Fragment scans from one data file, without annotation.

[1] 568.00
strong (>30%): 73.000
medium (5-30%): 74.000 75.000 81.000 129.000 133.000 147.000 299.000 315.000 318.000

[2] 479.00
strong (>30%): 73.000 75.000
medium (5-30%): 74.000 81.000 83.000 103.000 117.000 129.000 215.000 331.000

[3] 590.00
strong (>30%): 75.000 117.000 129.000 132.000
medium (5-30%): 71.000 81.000 118.000 131.000 145.000 369.000

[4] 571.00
strong (>30%): 73.000
medium (5-30%): 74.000 75.000 103.000 147.000 245.000
weak (<5%): 89.000 117.000 133.000 205.000

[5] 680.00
strong (>30%): 73.000 205.000
medium (5-30%): 74.000 100.000 147.000 163.000 172.000 202.000 206.000
weak (<5%): 304.000

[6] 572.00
strong (>30%): 73.000
medium (5-30%): 74.000 75.000 103.000 117.000 147.000
weak (<5%): 89.000 133.000 148.000 205.000

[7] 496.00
strong (>30%): 73.000
medium (5-30%): 74.000 75.000 103.000 129.000 147.000 204.000 205.000 217.000 361.000

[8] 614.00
strong (>30%): 73.000 105.000 204.000
medium (5-30%): 79.000 103.000 129.000 147.000 205.000 217.000 223.000

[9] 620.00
strong (>30%): 73.000 103.000
medium (5-30%): 74.000 75.000 88.000 129.000 147.000 169.000 217.000 259.000

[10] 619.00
strong (>30%): 73.000
medium (5-30%): 74.000 75.000 89.000 103.000 117.000 133.000 147.000 170.000 288.000

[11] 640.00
strong (>30%): 73.000
medium (5-30%): 75.000 96.000 103.000 133.000 147.000 156.000 204.000 267.000 446.000

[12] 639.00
strong (>30%): 73.000 75.000 204.000
medium (5-30%): 77.000 79.000 101.000 115.000 129.000 130.000 205.000

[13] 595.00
strong (>30%): 73.000 147.000 204.000 219.000
medium (5-30%): 75.000 103.000 129.000 205.000 218.000 220.000

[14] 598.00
strong (>30%): 73.000
medium (5-30%): 74.000 75.000 103.000 117.000 129.000 147.000 160.000 217.000 259.000

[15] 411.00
strong (>30%): 73.000 117.000
medium (5-30%): 74.000 75.000 87.000 101.000 103.000 116.000 147.000 161.000

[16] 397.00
strong (>30%): 73.000 174.000
medium (5-30%): 75.000 86.000 96.000 100.000 129.000 147.000 175.000 176.000

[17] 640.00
strong (>30%): 75.000
medium (5-30%): 71.000 83.000 85.000 89.000 91.000 97.000 103.000 383.000 384.000

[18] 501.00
strong (>30%): 73.000
medium (5-30%): 74.000 75.000 103.000 129.000 147.000 169.000 204.000 217.000 254.000

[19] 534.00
strong (>30%): 73.000 147.000
medium (5-30%): 71.000 75.000 101.000 103.000 129.000 133.000 203.000 371.000

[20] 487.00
strong (>30%): 73.000
medium (5-30%): 74.000 75.000 103.000 129.000 133.000 147.000 204.000 205.000 217.000

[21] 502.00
strong (>30%): 73.000
medium (5-30%): 74.000 75.000 103.000 129.000 133.000 147.000 217.000 284.000
weak (<5%): 117.000

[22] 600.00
strong (>30%): 73.000
medium (5-30%): 74.000 103.000 117.000 129.000 147.000 204.000 205.000 217.000 361.000

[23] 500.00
strong (>30%): 73.000
medium (5-30%): 74.000 75.000 103.000 129.000 147.000 217.000 241.000 242.000 314.000

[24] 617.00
strong (>30%): 73.000
medium (5-30%): 71.000 85.000 100.000 103.000 115.000 147.000 169.000 218.000 361.000

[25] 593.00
strong (>30%): 73.000 204.000
medium (5-30%): 74.000 75.000 103.000 117.000 129.000 147.000 217.000 259.000

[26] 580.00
strong (>30%): 73.000
medium (5-30%): 74.000 147.000 169.000 209.000 217.000 243.000 361.000
weak (<5%): 194.000 362.000

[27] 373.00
strong (>30%): 73.000 117.000
medium (5-30%): 74.000 75.000 103.000 118.000 129.000 133.000 147.000 160.000

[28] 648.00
strong (>30%): 73.000 204.000
medium (5-30%): 117.000 130.000 147.000 160.000 169.000 205.000 217.000 361.000

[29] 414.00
strong (>30%): 73.000
medium (5-30%): 74.000 75.000 103.000 129.000 147.000 169.000 191.000 217.000 361.000

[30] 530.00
strong (>30%): 73.000
medium (5-30%): 74.000 75.000 103.000 117.000 129.000 147.000 204.000 217.000 361.000

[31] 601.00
strong (>30%): 75.000 79.000 81.000 95.000 129.000
medium (5-30%): 80.000 93.000 101.000 131.000 203.000

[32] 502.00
strong (>30%): 73.000
medium (5-30%): 74.000 75.000 103.000 129.000 147.000 204.000 217.000 242.000 314.000

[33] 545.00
strong (>30%): 73.000
medium (5-30%): 74.000 75.000 103.000 129.000 147.000 204.000 205.000 217.000 361.000

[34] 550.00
strong (>30%): 73.000
medium (5-30%): 75.000 103.000 117.000 129.000 147.000 160.000 204.000 217.000 361.000

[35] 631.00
strong (>30%): 73.000 75.000 79.000 81.000 91.000 93.000 95.000 129.000 147.000
medium (5-30%): 77.000

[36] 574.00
strong (>30%): 73.000
medium (5-30%): 74.000 75.000 103.000 117.000 133.000 147.000 205.000 217.000 319.000

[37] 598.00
strong (>30%): 73.000
medium (5-30%): 74.000 75.000 103.000 117.000 129.000 147.000 205.000 217.000 319.000

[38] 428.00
strong (>30%): 73.000 147.000
medium (5-30%): 74.000 75.000 133.000 148.000 149.000 211.000 229.000
weak (<5%): 215.000

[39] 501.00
strong (>30%): 73.000
medium (5-30%): 74.000 75.000 103.000 129.000 147.000 169.000 204.000 217.000 361.000

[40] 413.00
strong (>30%): 73.000 204.000
medium (5-30%): 74.000 75.000 77.000
weak (<5%): 95.000 105.000 123.000 205.000 217.000

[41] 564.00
strong (>30%): 71.000 73.000
medium (5-30%): 70.000 72.000 74.000 75.000 147.000 175.000 188.000 236.000

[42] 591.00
strong (>30%): 73.000 204.000
medium (5-30%): 71.000 74.000 75.000 103.000 147.000 205.000 217.000
weak (<5%): 85.000

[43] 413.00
strong (>30%): 73.000
medium (5-30%): 71.000 74.000 75.000 103.000 129.000 147.000 169.000 217.000 361.000

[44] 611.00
strong (>30%): 73.000
medium (5-30%): 74.000 75.000 103.000 129.000 147.000 160.000 204.000 205.000 361.000

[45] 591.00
strong (>30%): 73.000 202.000
medium (5-30%): 74.000 75.000 103.000 147.000 203.000 217.000
weak (<5%): 77.000 204.000

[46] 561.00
strong (>30%): 73.000
medium (5-30%): 74.000 75.000 103.000 117.000 129.000 147.000 169.000 217.000 332.000

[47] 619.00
strong (>30%): 73.000
medium (5-30%): 75.000 103.000 129.000 147.000 169.000 204.000 205.000 361.000 382.000

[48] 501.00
strong (>30%): 73.000
medium (5-30%): 74.000 75.000 103.000 129.000 147.000 169.000 217.000 324.000 361.000

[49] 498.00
strong (>30%): 73.000
medium (5-30%): 74.000 75.000 101.000 103.000 133.000 147.000 211.000 299.000 357.000

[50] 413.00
strong (>30%): 73.000
medium (5-30%): 75.000 77.000 103.000 105.000 129.000 147.000 204.000 217.000 239.000

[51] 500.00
strong (>30%): 73.000
medium (5-30%): 74.000 75.000 77.000 103.000 105.000 129.000 147.000 217.000 221.000

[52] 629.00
strong (>30%): 77.000 105.000 204.000 217.000
medium (5-30%): 78.000 91.000 103.000 205.000 218.000 361.000

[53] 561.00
strong (>30%): 73.000 217.000
medium (5-30%): 74.000 75.000 77.000 103.000 105.000 129.000 147.000 218.000

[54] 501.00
strong (>30%): 73.000
medium (5-30%): 74.000 75.000 77.000 103.000 105.000 129.000 147.000 204.000 217.000

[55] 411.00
strong (>30%): 73.000 204.000
medium (5-30%): 77.000 103.000 105.000 129.000 137.000 147.000 205.000 217.000

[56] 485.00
strong (>30%): 73.000 147.000 204.000
medium (5-30%): 74.000 75.000 103.000 129.000 191.000 205.000 217.000

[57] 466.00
strong (>30%): 73.000 204.000
medium (5-30%): 75.000 77.000 91.000 103.000 105.000 147.000 205.000 217.000

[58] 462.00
strong (>30%): 73.000
medium (5-30%): 74.000 75.000 103.000 129.000 147.000 169.000 217.000 250.000 361.000

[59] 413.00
strong (>30%): 73.000 75.000 156.000
medium (5-30%): 74.000 77.000 100.000 128.000 147.000 155.000 157.000

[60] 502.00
strong (>30%): 73.000 147.000
medium (5-30%): 75.000 103.000 129.000 131.000 169.000 217.000 324.000 361.000
